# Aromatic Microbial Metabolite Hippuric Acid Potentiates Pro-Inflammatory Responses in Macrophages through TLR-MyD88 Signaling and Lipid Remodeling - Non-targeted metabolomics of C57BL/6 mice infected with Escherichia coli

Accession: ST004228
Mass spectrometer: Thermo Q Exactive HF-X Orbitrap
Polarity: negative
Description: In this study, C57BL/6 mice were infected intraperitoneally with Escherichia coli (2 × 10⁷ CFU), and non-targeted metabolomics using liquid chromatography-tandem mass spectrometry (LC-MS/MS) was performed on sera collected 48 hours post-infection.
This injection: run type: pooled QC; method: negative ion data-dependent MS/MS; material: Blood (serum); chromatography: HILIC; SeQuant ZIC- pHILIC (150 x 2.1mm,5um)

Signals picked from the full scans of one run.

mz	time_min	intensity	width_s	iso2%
89.0244	17.04	5.5e5	9	-
76.9701	17.04	3.1e5	58	-
116.9286	17.07	5.3e6	6	-
84.0091	17.07	3.1e6	4	-
143.1078	17.07	1.3e6	3	-
86.9747	17.09	2.8e6	8	-
194.9059	17.09	6.0e5	11	-
78.9591	17.10	1.4e6	7	-
121.0295	17.10	1.0e6	16	-
94.9806	17.12	5.5e6	9	-
138.0197	17.12	2.0e6	12	-
143.1077	17.12	1.3e6	5	-
94.9903	17.12	8.5e5	12	-
117.9287	17.12	5.4e5	3	-
176.9608	17.13	6.9e5	43	-
115.0765	17.15	8.9e5	10	-
174.9523	17.15	4.3e5	13	-
174.9622	17.15	3.4e5	9	-
258.9132	17.16	3.4e5	31	-
86.9747	17.18	2.9e6	7	-
394.8848	17.18	7.7e5	53	-
117.9287	17.18	6.7e5	6	-
416.8671	17.18	4.4e5	31	-
218.9207	17.18	4.4e5	50	-
219.1756	17.19	3.0e6	12	-
93.0346	17.19	2.7e6	12	-
89.0244	17.19	5.4e5	20	-
116.9285	17.21	5.6e6	8	-
91.0221	17.21	1.5e6	6	-
157.1234	17.21	1.2e6	30	-
234.9361	17.21	1.2e6	37	-
115.0764	17.21	9.1e5	4	-
96.9697	17.21	9.1e5	10	-
94.9930	17.22	9.8e5	12	-
87.0451	17.24	6.0e5	10	-
274.8823	17.27	1.4e6	12	-
96.9697	17.27	8.7e5	10	-
84.0091	17.28	2.8e6	5	-
101.0608	17.28	9.5e5	21	-
91.0221	17.29	1.4e6	6	-
121.0295	17.29	9.5e5	4	-
117.9286	17.29	5.9e5	9	-
78.9591	17.32	1.4e6	49	-
93.0346	17.35	2.7e6	5	-
219.1756	17.37	3.1e6	6	-
138.0197	17.37	2.0e6	5	-
121.0294	17.37	1.0e6	5	-
216.9254	17.37	8.2e5	42	-
175.9600	17.37	6.5e5	135	-
94.9806	17.38	5.4e6	14	-
84.0091	17.38	3.3e6	21	-
91.0221	17.38	1.5e6	9	-
100.9856	17.38	1.2e6	20	-
214.9369	17.38	1.0e6	55	-
116.9286	17.40	5.2e6	4	-
143.1078	17.40	1.2e6	8	-
94.9927	17.40	9.5e5	9	-
176.9608	17.40	6.4e5	10	-
174.9526	17.40	5.2e5	15	-
86.9747	17.43	2.8e6	12	-
138.0196	17.43	1.9e6	4	-
372.9029	17.44	1.3e6	116	-
570.8495	17.44	4.5e5	71	-
174.9526	17.46	4.8e5	15	-
89.0244	17.47	5.5e5	4	-
174.9612	17.47	4.9e5	105	-
94.9903	17.52	7.8e5	16	-
94.9806	17.53	5.4e6	10	-
86.9747	17.53	2.6e6	4	-
94.9930	17.53	1.1e6	8	-
87.0451	17.53	5.8e5	9	-
93.0346	17.55	2.8e6	11	-
91.0221	17.55	1.5e6	5	-
194.9059	17.55	6.9e5	22	-
234.9237	17.55	5.9e5	122	-
176.9608	17.56	6.7e5	10	-
117.9287	17.56	6.1e5	16	-
219.1756	17.58	3.0e6	12	-
115.0764	17.59	9.1e5	19	-
94.9902	17.59	7.3e5	5	-
89.0244	17.59	5.6e5	5	-
174.9603	17.61	4.5e5	12	-
274.8823	17.62	2.3e6	23	-
143.1078	17.64	1.3e6	4	-
176.9609	17.64	7.1e5	4	-
87.0452	17.64	6.0e5	13	-
214.9369	17.67	1.1e6	4	-
194.9060	17.67	6.9e5	12	-
116.9286	17.68	5.3e6	12	-
84.0091	17.68	3.3e6	20	-
91.0221	17.70	1.6e6	4	-
121.0295	17.70	1.0e6	7	-
166.0544	17.70	7.9e5	78	-
196.9388	17.71	3.1e6	27	-
138.0197	17.71	2.0e6	6	-
101.0608	17.71	9.3e5	17	-
219.1756	17.73	3.0e6	11	-
84.0091	17.73	2.9e6	7	-
93.0346	17.73	2.6e6	9	-
115.0765	17.73	9.3e5	11	-
548.8675	17.73	8.2e5	110	-
91.0221	17.74	1.6e6	18	-
143.1078	17.74	1.4e6	11	-
94.9914	17.76	1.1e6	10	-
121.0295	17.76	1.0e6	6	-
157.1234	17.77	1.2e6	7	-
216.9255	17.77	9.0e5	28	-
117.9287	17.78	5.7e5	6	-
138.0197	17.80	1.9e6	6	-
89.0245	17.80	5.8e5	13	-
86.9747	17.82	2.6e6	11	-
121.0295	17.82	1.0e6	4	-
116.9285	17.84	5.2e6	4	-
234.9361	17.84	1.4e6	36	-
101.0608	17.86	8.5e5	6	-
174.9522	17.86	4.9e5	8	-
94.9807	17.87	5.1e6	5	-
87.0451	17.87	6.0e5	4	-
86.9747	17.89	2.6e6	13	-
87.0451	17.92	6.0e5	24	-
89.0244	17.92	5.2e5	6	-
116.9285	17.93	5.1e6	4	-
219.1756	17.93	2.9e6	7	-
214.9369	17.93	1.0e6	14	-
96.9697	17.93	9.5e5	36	-
216.9254	17.95	1.0e6	14	-
166.0543	17.95	8.2e5	19	-
116.9286	17.96	5.2e6	4	-
138.0197	17.96	1.9e6	10	-
234.9360	17.96	1.5e6	13	-
89.0244	17.96	5.6e5	4	-
174.9525	17.96	4.3e5	16	-
94.9806	17.98	5.4e6	12	-
94.9925	18.01	1.2e6	5	-
84.0091	18.02	3.1e6	4	-
93.0346	18.02	2.5e6	5	-
121.0295	18.02	1.0e6	8	-
96.9697	18.02	8.9e5	5	-
101.0608	18.02	8.2e5	9	-
174.9525	18.02	4.9e5	12	-
116.9285	18.04	5.1e6	10	-
84.0091	18.04	3.2e6	6	-
157.1234	18.04	1.2e6	13	-
93.0346	18.07	2.6e6	7	-
91.0221	18.07	1.4e6	5	-
143.1077	18.07	1.3e6	13	-
115.0764	18.07	8.9e5	19	-
89.0244	18.07	5.5e5	16	-
138.0197	18.08	1.9e6	19	-
219.1756	18.10	3.0e6	10	-
176.9608	18.10	7.1e5	32	-
86.9747	18.11	2.6e6	4	-
194.9060	18.13	6.9e5	5	-
100.9856	18.13	6.3e5	80	-
116.9285	18.14	4.7e6	7	-
94.9807	18.16	4.9e6	4	-
94.9930	18.16	1.2e6	7	-
174.9526	18.16	4.6e5	13	-
94.9928	18.19	1.3e6	9	-
214.9369	18.19	1.1e6	25	-
94.9807	18.20	5.0e6	3	-
86.9748	18.20	2.5e6	5	-
94.9904	18.20	7.6e5	13	-
143.1078	18.22	1.2e6	5	-
121.0295	18.22	1.0e6	15	-
101.0608	18.22	8.9e5	13	-
219.1756	18.26	3.0e6	9	-
86.9747	18.26	2.8e6	10	-
93.0346	18.28	2.5e6	10	-
392.8774	18.28	3.5e5	87	-
91.0221	18.29	1.4e6	7	-
157.1234	18.29	1.2e6	5	-
78.9591	18.31	1.4e6	37	-
89.0244	18.32	6.1e5	6	-
234.9361	18.34	1.6e6	25	-
94.9930	18.34	1.4e6	9	-
157.1234	18.34	1.1e6	4	-
94.9903	18.35	7.5e5	7	-
96.9697	18.37	9.1e5	21	-
94.9806	18.38	5.3e6	17	-
121.0295	18.38	9.9e5	10	-
116.9285	18.39	5.2e6	4	-
219.1756	18.39	2.8e6	9	-
166.0543	18.39	8.0e5	9	-
101.0608	18.39	8.0e5	12	-
117.9286	18.39	5.9e5	5	-
157.1234	18.41	1.2e6	4	-
174.9532	18.41	5.8e5	12	-
86.9747	18.42	2.6e6	18	-
214.9368	18.42	1.1e6	15	2
89.0244	18.42	6.1e5	12	-
116.9285	18.44	5.0e6	4	-
84.0091	18.44	3.0e6	12	-
93.0346	18.44	2.5e6	4	-
94.9930	18.44	1.5e6	5	-
91.0221	18.44	1.4e6	7	-
94.9903	18.47	7.1e5	15	-
116.9285	18.48	4.7e6	4	-
115.0764	18.48	8.6e5	22	-
166.0543	18.50	7.6e5	6	-
